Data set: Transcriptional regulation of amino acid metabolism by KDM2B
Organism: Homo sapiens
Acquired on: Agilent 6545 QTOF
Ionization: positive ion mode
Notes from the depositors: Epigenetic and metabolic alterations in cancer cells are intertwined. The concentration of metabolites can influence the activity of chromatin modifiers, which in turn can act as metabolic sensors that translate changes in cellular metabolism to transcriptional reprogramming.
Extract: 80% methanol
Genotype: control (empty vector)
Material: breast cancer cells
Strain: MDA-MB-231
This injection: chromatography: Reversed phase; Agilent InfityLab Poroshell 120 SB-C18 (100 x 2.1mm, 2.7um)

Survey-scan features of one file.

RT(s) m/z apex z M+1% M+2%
466 139.0750 1.8e5 - - -
466 980.6959 1.8e5 - - -
466 911.0759 1.7e5 - - -
466 94.0654 1.7e5 - - -
466 980.4995 1.7e5 - - -
466 613.1880 1.6e5 - - -
466 980.8998 1.6e5 - - -
466 911.2760 1.5e5 - - -
466 1131.3420 1.3e6 - - -
466 677.2068 1.3e6 1 25 -
466 948.8890 1.2e6 - - -
466 565.6734 1.1e6 - - -
466 646.3398 1.0e6 1 19 -
466 905.4716 9.7e5 - - -
466 904.4712 9.0e5 - - -
466 678.0646 9.0e5 - - -
466 753.8942 8.4e5 1 43 -
466 567.9234 6.4e5 - - -
466 647.1988 6.3e5 - - -
466 566.4245 4.9e5 - - -
466 649.1976 4.9e5 - - -
466 1130.3340 4.8e5 - - -
466 527.2739 4.1e5 - - -
466 568.0483 4.0e5 - - -
466 568.1733 3.2e5 - - -
466 527.0512 3.2e5 3 97 -
466 503.2663 3.1e5 - - -
466 503.1550 3.0e5 - - -
466 204.1226 2.9e5 - - -
466 910.6746 2.4e5 - - -
466 213.1590 2.3e5 - - -
466 700.7874 2.3e5 - - -
466 958.8695 1.9e5 - - -
466 910.8749 1.8e5 - - -
466 649.4828 1.6e5 - - -
467 103.1313 2.5e5 - - -
467 959.0713 1.8e5 - - -
467 566.5494 1.8e5 - - -
467 185.1643 1.6e5 - - -
468 1184.6087 1.4e6 2 132 -
468 677.9219 1.4e6 - - -
468 592.6825 1.1e6 1 12 -
468 593.4335 6.7e5 - - -
468 527.1627 3.6e5 3 49 -
468 593.5583 2.9e5 - - -
468 155.1064 2.3e5 - - -
468 700.6425 1.6e5 - - -
468 958.4700 1.5e5 - - -
469 1185.3565 1.2e6 - - -
469 951.6889 7.9e5 - - -
469 1185.6080 7.2e5 - - -
469 1184.3568 6.2e5 - - -
469 594.9311 6.0e5 - - -
469 949.0899 5.1e5 - - -
469 595.0574 5.0e5 - - -
469 594.8074 4.9e5 2 48 -
469 793.2405 4.4e5 - - -
469 954.0884 4.3e5 - - -
469 433.3302 2.8e5 1 37 -
469 394.1965 2.5e5 - - -
469 1186.1107 2.4e5 - - -
469 680.2090 2.1e5 - - -
469 681.7810 2.0e5 - - -
469 596.5584 1.7e5 - - -
469 1189.3564 1.7e5 - - -
469 391.2831 1.5e5 - - -
469 195.0171 1.5e5 - - -
469 951.2853 1.4e6 1 14 -
469 951.4869 1.2e6 - - -
469 951.0843 9.3e5 1 30 -
469 792.9068 8.6e5 - - -
469 792.7401 6.7e5 3 98 -
469 679.7786 5.8e5 - - -
469 679.9222 5.5e5 - - -
469 954.2907 4.5e5 - - -
469 1188.8577 3.7e5 1 21 -
469 680.0659 3.6e5 - - -
469 679.4926 3.3e5 - - -
469 595.1827 3.2e5 - - -
469 1188.6052 2.7e5 2 75 -
469 907.6721 2.7e5 - - -
469 568.2983 2.1e5 - - -
469 584.9329 2.1e5 3 92 -
469 596.8089 1.9e5 - - -
469 569.6742 1.8e5 - - -
469 595.4339 1.8e5 - - -
469 120.9791 1.5e5 - - -
469 795.7430 1.5e5 - - -
470 464.3721 7.4e5 1 30 -
470 679.6365 4.5e5 - - -
470 792.5735 3.4e5 1 62 -
470 197.0101 1.7e5 - - -
470 569.8004 1.7e5 - - -
470 357.0868 1.7e5 - - -
471 795.4114 2.5e5 - - -
471 954.6900 2.0e5 - - -
471 681.9245 1.6e5 - - -
471 954.4888 2.9e5 - - -
471 594.6826 2.2e5 - - -
471 372.0646 1.5e5 - - -
